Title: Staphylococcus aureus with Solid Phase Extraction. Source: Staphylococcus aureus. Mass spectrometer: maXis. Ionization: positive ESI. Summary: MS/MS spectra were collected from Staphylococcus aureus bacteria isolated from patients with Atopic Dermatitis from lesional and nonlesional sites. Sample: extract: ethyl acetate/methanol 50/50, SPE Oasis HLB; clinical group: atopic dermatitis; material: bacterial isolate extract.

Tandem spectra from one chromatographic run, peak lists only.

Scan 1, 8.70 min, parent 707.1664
80.948:31 109.102:25 147.115:28 195.002:23 209.077:19 291.223:21 299.067:34 309.180:19 592.190:20 707.169:100

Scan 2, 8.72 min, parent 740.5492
118.096:9 175.134:9 195.002:24 233.179:7 251.105:10 287.146:9 551.498:100 552.500:51 553.490:12 553.526:12

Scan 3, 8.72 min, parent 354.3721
139.031:6 198.993:6 202.076:9 242.249:7 284.297:8 285.302:10 313.184:6 349.301:11 352.183:10 354.377:100

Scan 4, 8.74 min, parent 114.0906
88.059:12 89.633:5 114.090:100

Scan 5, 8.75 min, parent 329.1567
204.859:94 282.256:100 310.303:89 327.252:75

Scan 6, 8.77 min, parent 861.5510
415.170:80 416.183:32 471.236:43 527.298:100 528.290:26 637.304:36 675.361:26 693.375:29 694.367:28 731.410:25

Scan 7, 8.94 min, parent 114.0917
93.951:13 114.091:100

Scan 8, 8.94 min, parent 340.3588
171.101:7 233.188:11 247.217:15 321.321:11 322.324:10 323.315:7 338.265:5 338.341:29 340.358:100

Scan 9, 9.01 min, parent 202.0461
162.895:12 173.124:11 179.978:17 182.963:14 186.087:11 202.047:100

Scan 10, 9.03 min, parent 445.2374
189.114:24 229.269:5 342.774:13 366.871:16 385.258:18 399.243:17 443.331:12 445.237:100

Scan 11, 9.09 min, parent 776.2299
194.999:53 299.061:66 355.071:100 356.068:36 371.104:57 372.100:32 373.103:21 429.084:27 445.118:60 503.110:23

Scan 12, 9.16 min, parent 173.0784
132.977:14 173.082:100

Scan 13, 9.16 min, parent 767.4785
175.128:12 176.983:13 198.973:74 216.977:10 475.238:13 503.270:11 579.524:17 580.527:14 593.559:10 767.482:100

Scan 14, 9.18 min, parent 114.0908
96.070:10 114.093:100

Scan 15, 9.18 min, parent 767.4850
176.992:9 197.005:8 198.973:36 216.978:20 267.107:10 385.194:9 423.196:11 498.227:9 579.531:10 767.481:100

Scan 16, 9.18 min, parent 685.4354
161.069:18 233.171:16 243.111:13 276.181:13 439.249:13 443.286:14 565.525:24 625.379:17 683.634:11 685.445:100

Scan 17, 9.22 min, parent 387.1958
81.069:7 225.949:17 283.150:10 340.066:14 341.187:20 342.200:11 355.078:16 385.251:47 385.305:9 387.199:100

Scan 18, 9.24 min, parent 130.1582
130.068:17 130.128:17 130.159:100

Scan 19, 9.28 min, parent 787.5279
123.098:34 124.087:100 125.075:89 439.208:35 495.259:45 551.327:51 551.497:37 552.502:36 663.461:87 664.452:32

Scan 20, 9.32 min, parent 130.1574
121.963:16 130.158:100

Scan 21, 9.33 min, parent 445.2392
144.949:8 149.020:14 215.033:7 248.063:9 402.022:7 403.242:13 443.202:6 443.272:6 443.291:6 445.240:100

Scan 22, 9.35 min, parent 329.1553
123.084:11 242.061:16 264.896:12 270.289:26 271.171:17 283.141:6 287.023:9 303.893:9 327.097:17 329.159:100

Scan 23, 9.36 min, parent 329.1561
200.138:11 207.121:14 240.871:9 263.887:13 270.268:12 271.287:5 283.151:12 313.247:8 329.158:100

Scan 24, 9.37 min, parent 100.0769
100.077:100 100.113:20

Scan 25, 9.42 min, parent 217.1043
174.071:12 174.952:12 176.950:11 217.103:100

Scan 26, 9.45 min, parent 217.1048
135.925:20 199.235:4 217.102:100

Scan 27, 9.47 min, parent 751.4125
471.143:6 488.188:4 693.346:14 694.357:7 695.349:12 709.378:100 710.386:31 711.376:66 712.382:24 748.508:4

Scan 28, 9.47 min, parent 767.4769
157.124:18 198.973:59 203.107:10 214.126:15 215.170:10 228.997:15 369.221:9 435.221:9 475.233:10 767.476:100

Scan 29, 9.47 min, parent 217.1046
157.100:18 217.105:100

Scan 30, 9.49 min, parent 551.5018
109.101:3 111.121:3 117.952:3 207.214:5 213.110:3 281.290:3 282.276:3 325.157:3 380.876:3 551.502:100

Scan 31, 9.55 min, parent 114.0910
86.057:17 114.091:100

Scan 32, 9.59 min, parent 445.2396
244.933:22 354.225:15 393.355:14 399.228:14 443.280:19 445.244:100

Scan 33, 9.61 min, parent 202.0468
114.959:4 136.047:20 196.970:16 202.046:100

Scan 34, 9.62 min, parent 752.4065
315.050:5 387.204:6 693.346:11 694.357:6 695.344:7 709.382:100 710.384:50 711.376:64 712.376:25 713.377:10

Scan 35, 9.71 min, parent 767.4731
176.134:14 198.972:23 213.009:12 236.181:13 267.090:13 299.256:16 423.088:14 451.213:14 579.512:15 767.480:100

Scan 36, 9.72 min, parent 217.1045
133.920:8 159.969:7 173.056:8 174.088:8 176.952:5 189.996:6 215.132:6 217.103:100

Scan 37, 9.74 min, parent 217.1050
98.099:14 152.943:10 198.078:12 213.968:11 217.104:100

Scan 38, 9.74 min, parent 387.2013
138.044:24 170.084:12 195.062:22 197.080:18 339.336:12 370.208:16 385.157:16 385.254:84 387.200:100

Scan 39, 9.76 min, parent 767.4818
178.992:8 198.972:49 287.199:7 346.947:8 476.237:8 579.542:13 733.532:7 765.276:6 765.401:7 767.477:100

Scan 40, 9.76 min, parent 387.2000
123.042:19 159.039:13 215.117:13 295.120:18 305.241:13 339.342:15 341.206:16 385.217:10 385.253:46 387.201:100

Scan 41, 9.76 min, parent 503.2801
158.069:18 235.183:28 317.107:16 372.195:17 384.965:14 427.261:31 455.376:15 457.284:34 458.295:20 503.282:100

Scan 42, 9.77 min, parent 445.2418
175.110:15 183.105:19 190.903:14 199.179:18 230.120:15 239.161:14 341.197:16 399.223:23 443.213:20 445.238:100

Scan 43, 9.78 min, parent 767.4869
176.994:7 198.940:5 198.974:64 313.265:6 315.230:5 355.315:5 579.547:11 593.488:6 593.533:10 767.477:100

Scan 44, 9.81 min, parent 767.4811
176.995:8 198.969:57 199.995:7 229.045:6 423.174:7 450.096:6 497.229:11 593.541:9 728.911:6 767.483:100

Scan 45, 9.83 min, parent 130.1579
121.964:14 122.250:3 130.158:100

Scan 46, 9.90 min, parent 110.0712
82.938:9 100.915:5 110.073:100

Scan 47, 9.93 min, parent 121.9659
88.948:6 100.949:4 103.949:9 112.971:9 117.956:7 121.965:100

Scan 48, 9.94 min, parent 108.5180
80.935:91 87.004:100 99.935:63

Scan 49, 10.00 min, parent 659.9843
137.002:26 246.917:15 250.943:18 271.069:16 279.835:25 299.911:23 509.426:23 600.903:19 629.191:18 659.984:100
